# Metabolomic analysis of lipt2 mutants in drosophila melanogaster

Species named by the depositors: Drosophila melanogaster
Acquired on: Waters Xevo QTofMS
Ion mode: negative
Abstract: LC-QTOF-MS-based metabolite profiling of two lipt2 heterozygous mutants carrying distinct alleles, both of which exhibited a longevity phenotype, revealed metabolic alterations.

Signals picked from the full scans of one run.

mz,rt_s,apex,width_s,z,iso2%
155.071,361,9.1e0,9,-,-
89.023,362,7.1e0,11,-,-
243.969,362,3.0e0,8,-,-
299.000,363,8.1e0,6,-,-
199.951,363,3.0e0,6,-,-
116.973,364,5.1e0,3,-,-
125.054,364,5.1e0,3,-,-
61.017,364,4.0e0,8,-,-
188.971,365,1.1e1,4,-,-
60.020,366,7.1e0,4,-,-
155.072,366,6.1e0,6,-,-
142.016,367,1.2e1,10,-,-
101.025,367,4.0e0,6,-,-
59.716,367,2.0e0,5,-,-
186.964,367,2.0e0,7,-,-
99.046,367,2.0e0,7,-,-
182.975,368,6.1e0,8,-,-
91.002,368,3.0e0,6,-,-
70.948,369,3.0e0,10,-,-
275.002,369,2.0e0,7,-,-
105.020,370,4.1e0,4,-,-
158.996,371,9.1e0,7,-,-
61.017,371,3.0e0,6,-,-
143.022,372,4.5e0,4,-,-
99.041,372,3.0e0,13,-,-
188.977,374,1.2e1,11,-,-
201.026,374,8.7e0,10,-,-
103.042,374,5.1e0,5,-,-
242.972,376,1.1e1,4,-,-
202.028,376,3.0e0,4,-,-
89.025,376,5.1e0,19,-,-
60.019,378,7.7e0,15,-,-
303.949,378,4.1e0,5,-,-
143.075,379,6.1e0,6,-,-
87.045,379,4.1e0,9,-,-
191.020,380,1.3e1,5,-,-
158.085,381,3.0e0,6,-,-
169.054,382,4.1e0,5,-,-
128.957,383,9.1e0,3,-,-
158.994,383,6.1e0,6,-,-
131.075,383,3.0e0,4,-,-
240.972,385,1.3e1,17,-,-
155.074,385,6.1e0,4,-,-
244.965,386,4.1e0,5,-,-
191.017,387,1.2e1,4,-,-
128.000,387,4.7e0,5,-,-
96.965,388,5.1e0,7,-,-
219.007,388,5.1e0,5,-,-
142.015,389,1.1e1,6,-,-
218.005,389,1.0e1,10,-,-
154.090,390,1.3e1,3,-,-
242.968,390,1.0e1,10,-,-
118.921,390,3.0e0,7,-,-
191.015,390,6.1e0,3,-,-
105.021,392,5.1e0,8,-,-
158.992,393,1.0e1,15,-,-
89.019,393,5.1e0,4,-,-
101.025,394,3.0e0,5,-,-
143.073,395,7.1e0,6,-,-
125.041,396,5.1e0,4,-,-
201.022,397,8.1e0,10,-,-
188.974,399,1.3e1,6,-,-
270.979,399,2.0e0,6,-,-
226.956,401,3.0e0,4,-,-
242.966,402,9.1e0,8,-,-
170.831,403,5.1e0,4,-,-
144.023,403,2.0e0,10,-,-
223.010,404,4.1e0,8,-,-
188.972,406,1.1e1,5,-,-
99.045,406,6.1e0,6,-,-
102.958,406,6.1e0,9,-,-
204.121,407,5.1e0,8,-,-
129.021,407,4.1e0,5,-,-
184.956,407,4.1e0,6,-,-
203.986,408,6.1e0,10,-,-
157.996,409,5.1e0,5,-,-
116.971,409,4.3e0,8,-,-
154.085,409,1.4e1,5,-,-
87.046,410,6.1e0,3,-,-
299.010,411,1.1e1,3,-,-
129.094,413,1.5e1,6,-,-
128.000,413,5.1e0,4,-,-
100.041,413,2.0e0,7,-,-
70.948,413,3.0e0,8,-,-
91.003,414,5.1e0,6,-,-
172.833,414,2.0e0,6,-,-
89.024,415,1.0e1,8,-,-
219.164,417,2.0e0,8,-,-
218.008,419,1.0e1,8,-,-
72.943,419,3.0e0,9,-,-
96.968,420,5.1e0,8,-,-
143.833,420,2.0e0,6,-,-
125.042,421,8.1e0,5,-,-
204.033,422,3.0e0,4,-,-
154.089,423,1.6e1,7,-,-
101.059,423,3.0e0,7,-,-
299.002,427,8.1e0,7,-,-
87.038,427,6.1e0,6,-,-
154.085,430,1.4e1,4,-,-
482.964,430,4.1e0,6,-,-
191.020,430,3.0e0,4,-,-
172.834,430,3.0e0,8,-,-
240.969,432,1.3e1,6,-,-
91.003,433,3.0e0,13,-,-
218.132,434,3.0e0,5,-,-
96.964,436,7.1e0,6,-,-
174.957,436,4.1e0,6,-,-
157.996,437,6.1e0,7,-,-
128.962,437,8.1e0,4,-,-
102.960,437,5.1e0,8,-,-
239.072,437,2.0e0,6,-,-
299.009,440,6.1e0,3,-,-
240.968,441,1.5e1,8,-,-
89.023,441,7.1e0,6,-,-
60.018,443,9.1e0,8,-,-
128.999,444,7.1e0,5,-,-
102.957,444,6.1e0,6,-,-
125.046,445,3.7e0,6,-,-
111.082,446,1.1e1,13,-,-
61.017,447,4.1e0,10,-,-
70.945,447,3.0e0,6,-,-
175.096,448,1.3e1,11,-,-
179.052,448,3.0e0,5,-,-
202.026,448,3.0e0,5,-,-
61.017,451,4.1e0,10,-,-
91.004,452,5.5e0,4,-,-
158.994,453,6.1e0,7,-,-
188.973,453,1.1e1,10,-,-
158.988,453,7.1e0,6,-,-
174.957,455,4.1e0,8,-,-
218.005,458,1.3e1,8,-,-
89.023,460,7.1e0,8,-,-
169.047,460,3.0e0,7,-,-
157.994,460,4.1e0,7,-,-
242.975,461,8.1e0,10,-,-
61.017,461,4.1e0,6,-,-
116.960,464,3.0e0,6,-,-
188.975,465,1.1e1,12,-,-
299.010,465,7.1e0,6,-,-
242.963,467,7.0e0,8,-,-
91.006,467,5.1e0,3,-,-
87.043,467,3.0e0,7,-,-
218.006,467,8.6e0,14,-,-
114.058,467,5.1e0,4,-,-
299.006,468,1.0e1,6,-,-
158.989,468,9.1e0,11,-,-
154.085,468,7.1e0,6,-,-
240.975,469,1.5e1,3,-,-
102.953,469,5.1e0,10,-,-
60.018,469,7.1e0,8,-,-
132.873,469,2.0e0,5,-,-
128.962,470,1.1e1,6,-,-
87.043,470,3.0e0,7,-,-
96.965,471,5.5e0,4,-,-
209.007,472,4.1e0,5,-,-
165.022,473,5.1e0,7,-,-
70.938,474,2.0e0,5,-,-
60.630,474,2.0e0,8,-,-
91.003,475,5.1e0,10,-,-
188.969,476,1.1e1,6,-,-
158.994,476,7.1e0,6,-,-
128.000,476,3.0e0,8,-,-
280.128,478,5.1e0,5,-,-
245.157,478,4.1e0,8,-,-
116.979,481,3.0e0,8,-,-
142.021,481,1.4e1,4,-,-
298.997,481,1.0e1,7,-,-
60.063,481,3.0e0,4,-,-
218.009,482,1.4e1,9,-,-
158.988,485,1.0e1,4,-,-
158.086,486,9.1e0,5,-,-
144.067,486,1.4e1,7,-,-
142.023,487,1.3e1,5,-,-
128.957,488,9.9e0,21,-,-
482.972,488,9.1e0,6,-,-
242.972,488,9.0e0,5,-,-
139.074,488,4.1e0,6,-,-
223.017,489,8.1e0,6,-,-
580.029,490,7.1e0,6,-,-
239.079,491,4.1e0,6,-,-
201.017,493,8.1e0,7,-,-
192.948,493,2.0e0,6,-,-
70.948,495,4.1e0,5,-,-
158.996,495,1.0e1,6,-,-
89.024,495,7.1e0,13,-,-
127.999,495,2.0e0,6,-,-
529.924,496,2.0e0,5,-,-
128.950,497,7.1e0,12,-,-
175.091,500,3.1e0,6,-,-
117.021,500,2.0e0,8,-,-
240.968,501,1.3e1,10,-,-
244.962,501,6.1e0,4,-,-
535.874,503,5.1e0,6,-,-
118.968,503,3.0e0,11,-,-
170.080,504,1.4e1,4,-,-
260.872,504,1.3e1,4,-,-
504.946,504,1.1e1,4,-,-
117.021,505,2.0e0,8,-,-
188.972,506,1.1e1,5,-,-
72.945,507,4.1e0,4,-,-
169.046,507,3.0e0,6,-,-
418.951,507,8.1e0,6,-,-
89.024,507,7.1e0,14,-,-
299.012,508,7.1e0,17,-,-
483.959,509,1.0e1,5,-,-
201.025,509,6.1e0,4,-,-
589.954,509,3.0e0,5,-,-
634.925,510,5.1e0,6,-,-
523.988,510,3.3e0,5,-,-
158.994,511,7.6e0,11,-,-
96.958,511,3.0e0,6,-,-
155.072,511,1.3e1,11,-,-
111.078,511,5.1e0,3,-,-
505.986,513,1.3e1,6,-,-
102.956,514,6.1e0,3,-,-
70.944,514,2.0e0,7,-,-
128.964,516,1.2e1,15,-,-
203.987,516,4.1e0,7,-,-
220.998,518,4.1e0,8,-,-
158.990,518,8.1e0,6,-,-
154.087,518,5.1e0,4,-,-
156.098,518,4.1e0,6,-,-
61.017,519,4.1e0,13,-,-
574.886,519,2.0e0,5,-,-
60.019,520,9.1e0,6,-,-
105.022,521,5.1e0,8,-,-
521.983,521,5.1e0,4,-,-
144.070,521,4.1e0,2,-,-
217.104,521,4.1e0,4,-,-
244.968,521,6.1e0,7,-,-
143.074,521,4.1e0,11,-,-
299.004,522,5.1e0,3,-,-
96.963,524,6.1e0,8,-,-
103.036,525,2.0e0,6,-,-
201.026,526,9.1e0,6,-,-
157.994,527,5.1e0,5,-,-
89.024,528,7.1e0,10,-,-
91.005,528,5.1e0,15,-,-
299.002,528,1.1e1,4,-,-
60.015,529,1.0e1,6,-,-
157.087,529,8.1e0,6,-,-
101.025,529,4.1e0,6,-,-
242.965,530,1.3e1,6,-,-
143.028,530,7.1e0,5,-,-
525.965,531,6.1e0,6,-,-
244.127,532,1.2e1,4,-,-
567.903,532,9.1e0,10,-,-
280.128,532,9.1e0,3,-,-
200.104,533,3.0e0,7,-,-
78.959,534,1.5e1,4,-,-
60.018,534,9.1e0,16,-,-
72.943,534,8.2e0,8,-,-
789.458,535,4.1e0,4,-,-
61.986,535,4.1e0,5,-,-
133.011,536,1.0e1,8,-,-
565.935,537,9.1e0,5,-,-
482.956,537,3.0e0,6,-,-
74.939,538,2.0e0,5,-,-
589.940,539,1.2e1,10,-,-
590.919,539,7.1e0,7,-,-
172.833,540,6.1e0,6,-,-
257.825,540,3.0e0,6,-,-
132.946,540,2.0e0,5,-,-
142.977,541,1.2e1,3,-,-
170.833,541,1.0e1,3,-,-
89.028,541,5.1e0,8,-,-
171.062,541,4.6e0,6,-,-
240.972,542,6.1e0,8,-,-
128.956,542,4.1e0,4,-,-
103.042,542,4.1e0,3,-,-
558.896,543,1.5e1,4,-,-
128.037,543,2.0e0,5,-,-
142.018,544,1.4e1,8,-,-
565.942,544,6.1e0,8,-,-
89.022,546,1.0e1,4,-,-
129.091,546,3.0e0,3,-,-
203.986,547,5.1e0,8,-,-
223.019,549,5.1e0,5,-,-
299.007,551,9.1e0,6,-,-
224.129,551,4.1e0,10,-,-
156.105,553,6.1e0,4,-,-
125.049,553,4.1e0,8,-,-
87.046,556,7.1e0,7,-,-
155.065,558,1.1e1,5,-,-
172.093,558,4.9e0,4,-,-
240.974,559,6.1e0,10,-,-
154.999,560,3.0e0,4,-,-
91.003,560,5.1e0,7,-,-
203.987,560,5.1e0,5,-,-
60.018,561,1.2e1,6,-,-
284.990,561,5.1e0,5,-,-
125.037,561,5.1e0,4,-,-
299.008,562,7.1e0,8,-,-
219.004,563,3.0e0,4,-,-
187.007,564,2.0e0,6,-,-
218.008,567,1.3e1,16,-,-
90.999,567,4.1e0,8,-,-
240.967,567,1.0e1,4,-,-
157.092,567,6.1e0,6,-,-
128.956,568,1.2e1,3,-,-
270.980,570,2.0e0,8,-,-
89.025,571,8.1e0,21,-,-
60.016,572,8.1e0,6,-,-
87.046,576,5.1e0,11,-,-
155.070,579,1.0e1,11,-,-
102.957,579,7.1e0,4,-,-
118.927,579,4.1e0,8,-,-
61.018,580,5.4e0,13,-,-
299.004,581,6.1e0,6,-,-
187.093,583,1.1e1,7,-,-
242.974,588,8.1e0,5,-,-
218.008,591,9.1e0,14,-,-
111.024,591,5.1e0,8,-,-
505.998,591,4.1e0,6,-,-
188.970,592,1.6e1,5,-,-
89.024,592,1.1e1,11,-,-
91.004,593,6.1e0,4,-,-
240.967,593,1.1e1,11,-,-
224.128,594,4.1e0,3,-,-
125.041,595,4.1e0,5,-,-
128.008,595,4.1e0,5,-,-
228.161,595,3.0e0,6,-,-
128.957,595,1.3e1,13,-,-
174.947,595,4.1e0,6,-,-
102.958,595,4.1e0,8,-,-
158.986,596,1.2e1,5,-,-
284.994,596,8.1e0,6,-,-
157.989,596,4.1e0,5,-,-
201.017,599,5.1e0,6,-,-
100.930,599,3.0e0,5,-,-
223.019,601,5.1e0,3,-,-
96.042,601,4.1e0,6,-,-
174.956,602,2.0e0,6,-,-
116.971,605,4.1e0,8,-,-
188.971,606,1.1e1,9,-,-
156.095,608,4.1e0,4,-,-
142.367,608,3.0e0,5,-,-
242.970,609,8.7e0,4,-,-
116.971,609,4.1e0,8,-,-
125.040,609,7.0e0,12,-,-
223.027,609,4.1e0,6,-,-
204.984,610,3.0e0,4,-,-
240.967,611,8.1e0,4,-,-
505.992,612,5.1e0,8,-,-
103.036,612,5.1e0,4,-,-
174.953,614,5.1e0,6,-,-
203.994,614,4.9e0,6,-,-
105.018,614,3.0e0,4,-,-
156.105,614,2.0e0,3,-,-
143.021,615,5.1e0,4,-,-
60.017,616,1.4e1,20,-,-
115.072,616,6.6e0,6,-,-
87.049,616,5.1e0,10,-,-
128.958,619,1.1e1,9,-,-
184.095,619,3.0e0,7,-,-
203.988,619,5.1e0,6,-,-
129.979,619,3.6e0,5,-,-
188.973,620,1.0e1,6,-,-
102.953,622,4.1e0,6,-,-
158.994,623,7.1e0,10,-,-
158.115,624,5.1e0,4,-,-
128.962,625,1.1e1,5,-,-
223.018,625,6.1e0,6,-,-
230.140,626,8.6e0,5,-,-
102.957,626,5.1e0,4,-,-
189.104,626,4.1e0,5,-,-
121.033,627,4.1e0,6,-,-
87.044,628,3.0e0,6,-,-
120.038,628,6.1e0,6,-,-
130.944,630,4.1e0,4,-,-
144.967,630,4.1e0,6,-,-
101.024,631,1.0e1,9,-,-
72.942,631,3.0e0,10,-,-
168.107,633,4.1e0,6,-,-
244.167,633,2.0e0,7,-,-
111.084,634,3.0e0,11,-,-
129.093,634,3.0e0,4,-,-
224.984,635,2.0e0,6,-,-
60.018,635,9.1e0,10,-,-
116.967,636,4.1e0,11,-,-
102.958,637,4.1e0,8,-,-
125.047,637,3.7e0,8,-,-
89.024,637,1.1e1,10,-,-
199.101,637,4.1e0,6,-,-
125.041,638,4.1e0,6,-,-
113.989,639,2.0e0,5,-,-
128.963,640,1.3e1,3,-,-
157.090,640,1.1e1,4,-,-
91.003,640,9.1e0,3,-,-
143.025,640,8.1e0,6,-,-
223.018,641,9.6e0,4,-,-
155.072,641,9.1e0,3,-,-
439.189,641,6.1e0,6,-,-
72.944,642,4.1e0,4,-,-
111.026,642,3.0e0,6,-,-
536.580,643,6.1e0,3,-,-
156.099,643,5.1e0,4,-,-
561.541,643,4.1e0,5,-,-
105.016,644,5.1e0,2,-,-
61.016,644,5.1e0,5,-,-
